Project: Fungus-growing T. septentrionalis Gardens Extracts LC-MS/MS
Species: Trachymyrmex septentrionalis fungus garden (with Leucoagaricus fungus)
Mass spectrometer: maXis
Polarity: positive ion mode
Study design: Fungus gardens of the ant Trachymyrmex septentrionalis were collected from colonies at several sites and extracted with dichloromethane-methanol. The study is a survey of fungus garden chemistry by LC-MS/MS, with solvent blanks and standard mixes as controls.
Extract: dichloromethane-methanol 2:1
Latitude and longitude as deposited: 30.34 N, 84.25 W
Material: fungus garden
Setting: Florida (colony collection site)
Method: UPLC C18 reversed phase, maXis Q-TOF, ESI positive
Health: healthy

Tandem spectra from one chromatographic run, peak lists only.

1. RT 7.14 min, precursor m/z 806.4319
       mz Abundance
 146.9839       170
 239.1736       197
 267.1741       224
 275.1661       186
 312.1985       283
 344.1735       159
 422.1861       175
 450.0294       165
 554.0176       156
 626.3613       249
 746.4181       358
 751.3893       177
 774.3402       161
 806.4362       999

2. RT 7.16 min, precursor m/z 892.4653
       mz Abundance
 165.0679       118
 167.1134       110
 169.1047       116
 195.1151       135
 272.2598       104
 307.2159       150
 335.2625       125
 342.3282       118
 355.1164       115
 356.2999        99
 746.9243       107
 780.3169       116
 832.4494       185
 892.4612       999

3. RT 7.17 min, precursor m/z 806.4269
       mz Abundance
 147.9886       178
 184.0803       151
 186.1426       160
 253.1096       172
 257.1555       166
 313.2032       144
 324.1923       147
 576.5156       157
 622.0402       196
 627.3652       240
 641.2211       183
 687.3905       168
 746.4105       499
 806.4233       999

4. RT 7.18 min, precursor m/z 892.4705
       mz Abundance
 109.0987       154
 173.1330       142
 187.1177       154
 220.1301       163
 400.2391       145
 473.7025       142
 537.2900       193
 694.2458       166
 773.4126       159
 774.4372       135
 780.8076       147
 832.4353       488
 833.4377       197
 892.4627       999

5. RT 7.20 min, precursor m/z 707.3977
       mz Abundance
 184.0742       105
 209.1222        36
 237.1517        39
 278.2460        49
 278.9014        42
 291.1987        34
 294.9826        43
 341.2231        46
 422.2514        42
 521.2919        34
 523.3080        47
 585.2655        57
 663.3638        40
 707.4004       999

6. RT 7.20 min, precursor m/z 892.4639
       mz Abundance
 283.1885       115
 301.1796       123
 311.2000       109
 355.1545       165
 394.0459       103
 421.1902       103
 457.7275       117
 575.5707       126
 587.3767       101
 629.5364       126
 693.3807       132
 798.4271       135
 832.4443       283
 892.4628       999

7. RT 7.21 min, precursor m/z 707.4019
       mz Abundance
 184.0714       105
 186.0770       143
 200.0731       127
 204.1302       113
 223.1046       108
 240.0728       118
 319.1899       110
 402.2026       112
 433.3289       109
 500.3034       108
 665.0557       113
 669.5372       109
 705.5641       108
 707.4017       999

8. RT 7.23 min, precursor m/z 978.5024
       mz Abundance
 124.1067       203
 132.0318       203
 253.1984       201
 323.1957       164
 345.1372       158
 405.1349       155
 424.2581       182
 445.2263       156
 720.0184       272
 780.0776       216
 808.5711       172
 918.4885       209
 919.4907       506
 978.5063       999

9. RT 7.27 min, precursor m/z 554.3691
       mz Abundance
 129.0371        43
 176.1390        43
 177.0515        42
 226.0370        47
 261.1857        49
 306.1628        48
 325.2273        39
 331.2078        46
 352.2614        39
 371.2300        38
 389.2539        64
 421.1082        44
 498.3041        42
 554.3679       999

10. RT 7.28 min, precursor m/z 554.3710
       mz Abundance
 115.0438        69
 211.0884        74
 216.9251        56
 233.1753        44
 322.2760        56
 342.2928        46
 389.2564        48
 407.2278        45
 418.9793        48
 468.1624        47
 497.2876       182
 537.3628        44
 551.8784        45
 554.3722       999

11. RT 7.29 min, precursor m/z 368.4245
       mz Abundance
 156.1781       222
 224.1333        91
 254.2849       176
 255.2920        55
 256.2954       311
 284.2909       101
 324.3581        97
 368.4225       999

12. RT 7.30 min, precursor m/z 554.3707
       mz Abundance
 115.0773       123
 117.0887        89
 137.0628        82
 165.0527        75
 255.1483       103
 341.1803        83
 352.8414        81
 389.2512       103
 389.2915        94
 447.3058        76
 497.2906        80
 498.2895       180
 505.3251       100
 554.3693       999

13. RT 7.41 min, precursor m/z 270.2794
       mz Abundance
  95.0836       606
 116.1074       999
 144.1330       660
 188.1407       466
 229.0756       399
 230.1396       446
 243.1047       732
 252.2687       373

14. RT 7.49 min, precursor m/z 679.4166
       mz Abundance
 184.0723        34
 201.0828        13
 208.1028        13
 219.1596        11
 231.0753        14
 290.2013        11
 323.1923        14
 325.1896        24
 401.2487        11
 561.4047        16
 630.9843        12
 645.4368        11
 677.4333        12
 679.4150       999

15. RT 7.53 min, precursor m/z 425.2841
       mz Abundance
 135.0784        77
 139.0079        75
 141.0631        60
 152.1315        59
 155.0600        63
 157.0984        55
 165.0898        80
 173.1426        74
 182.1189        77
 282.1838        43
 333.1204        31
 361.2003        90
 405.1844        65
 425.2813       999

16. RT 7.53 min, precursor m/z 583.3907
       mz Abundance
 109.0926        34
 137.9891        44
 173.0323        34
 181.0551        48
 276.1161        38
 391.2454        42
 398.8152        42
 436.2988        33
 447.2857        94
 459.9794        32
 508.1947        36
 558.0134       133
 581.3382        35
 583.3906       999

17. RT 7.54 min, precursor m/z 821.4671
       mz Abundance
 187.1139       691
 193.0112       526
 229.1450       518
 331.1804       526
 342.1896       473
 344.2249       721
 426.2499       481
 501.1321       503
 529.3489       999
 534.2950       511
 585.1691       473
 599.4846       631
 706.3822       473
 788.5380       586

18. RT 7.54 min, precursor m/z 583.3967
       mz Abundance
 140.0585       532
 156.0969       550
 157.1195       485
 211.0562       568
 234.1410       999
 264.2296       478
 269.0976       574
 280.1505       502
 281.1657       622
 358.3588       461
 506.5369       508
 557.9850       682
 563.3892       472
 563.4708       485

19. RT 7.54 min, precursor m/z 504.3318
       mz Abundance
 136.0607       125
 150.1215       125
 165.0859       429
 166.0831       192
 181.1192       195
 181.1492       138
 209.1325       148
 236.1349       139
 325.2422       159
 335.1455       147
 392.1983       415
 444.3076       186
 501.2988       187
 504.3250       999

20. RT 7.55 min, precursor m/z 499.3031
       mz Abundance
 133.1025        50
 138.0718        52
 165.0880        79
 175.0743        53
 181.1171       129
 228.0863        54
 236.1351        86
 283.0713        60
 311.1998        51
 325.2436        51
 365.0371        50
 368.8120        53
 431.3155        51
 499.3021       999

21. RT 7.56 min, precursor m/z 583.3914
       mz Abundance
 233.1642       231
 246.1399       163
 280.1513       255
 283.1709       187
 315.1537       242
 331.2029       205
 389.2450       155
 408.2734       184
 413.9731       202
 448.2902       237
 486.2853       171
 547.3725       229
 558.0121       589
 583.3882       999

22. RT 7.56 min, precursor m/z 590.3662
       mz Abundance
 140.9869       124
 230.1599       126
 234.1513       225
 262.1379       279
 280.1536       137
 307.1157       161
 383.1817       128
 478.2435       244
 519.4047       151
 530.3437       424
 531.2566       127
 531.3495       124
 533.2662       335
 590.3622       999

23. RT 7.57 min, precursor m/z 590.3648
       mz Abundance
 189.1315       199
 223.0961       197
 234.1553       290
 262.1491       300
 418.2155       327
 478.2326       232
 487.2465       195
 488.2488       290
 530.3467       514
 531.2408       304
 532.2534       216
 533.2346       314
 547.3277       216
 590.3736       999

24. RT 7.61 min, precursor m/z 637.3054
       mz Abundance
 147.1089       208
 194.7858       156
 326.1298       162
 337.0189       406
 393.0880       323
 462.2395       162
 464.2566       165
 525.1738       440
 526.1860       376
 529.4346       151
 537.2408       223
 581.2377       999
 582.1907       158
 582.2444       478

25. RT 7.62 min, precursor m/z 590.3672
       mz Abundance
 189.1280        36
 418.2125        80
 460.2237       112
 461.2334       183
 492.2489        55
 505.2165        83
 530.3465       130
 533.2508       999
 534.2587       188
 564.2385        90
 565.2764        51
 575.2586        51
 588.3685        46
 590.3619       295

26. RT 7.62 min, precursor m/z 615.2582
       mz Abundance
 166.0522        86
 275.1180        91
 298.1508       103
 299.1934        85
 316.0742        99
 330.1494       113
 340.2198       126
 510.1892        92
 539.2399       999
 540.2478       692
 541.2432        87
 612.4203       218
 612.9226       141
 613.4433       145

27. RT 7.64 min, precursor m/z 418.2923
       mz Abundance
 137.0540        45
 230.9767        42
 234.1204        39
 250.1051        43
 276.0017        52
 304.1466        40
 306.1623       164
 307.1659        48
 329.1790        40
 339.0182        39
 374.2485        60
 418.2878       999

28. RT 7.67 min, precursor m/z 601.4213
       mz Abundance
 149.1145       434
 162.0881       376
 221.0867       525
 239.0844       528
 331.2102       778
 389.2471       999
 409.2709       597
 487.3192       420
 505.3405       413
 521.3990       546
 543.3791       420
 544.4059       387
 558.0208       380
 563.3786       608

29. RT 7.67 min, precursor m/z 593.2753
       mz Abundance
 110.0715       129
 117.0878       141
 225.0602       129
 262.1407       414
 280.1489       187
 418.2156       121
 474.2780       147
 515.2479       205
 530.3453       306
 531.3495       240
 533.2592       336
 590.3676       464
 591.3578       539
 593.2728       999

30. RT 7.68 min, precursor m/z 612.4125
       mz Abundance
 175.1302       117
 176.1358       117
 228.0850        98
 291.2188        82
 319.1845        77
 429.2822        73
 441.2759        74
 447.2674        97
 448.2904        73
 452.3374        75
 530.3784        84
 539.2327        73
 609.2613        81
 612.4182       999
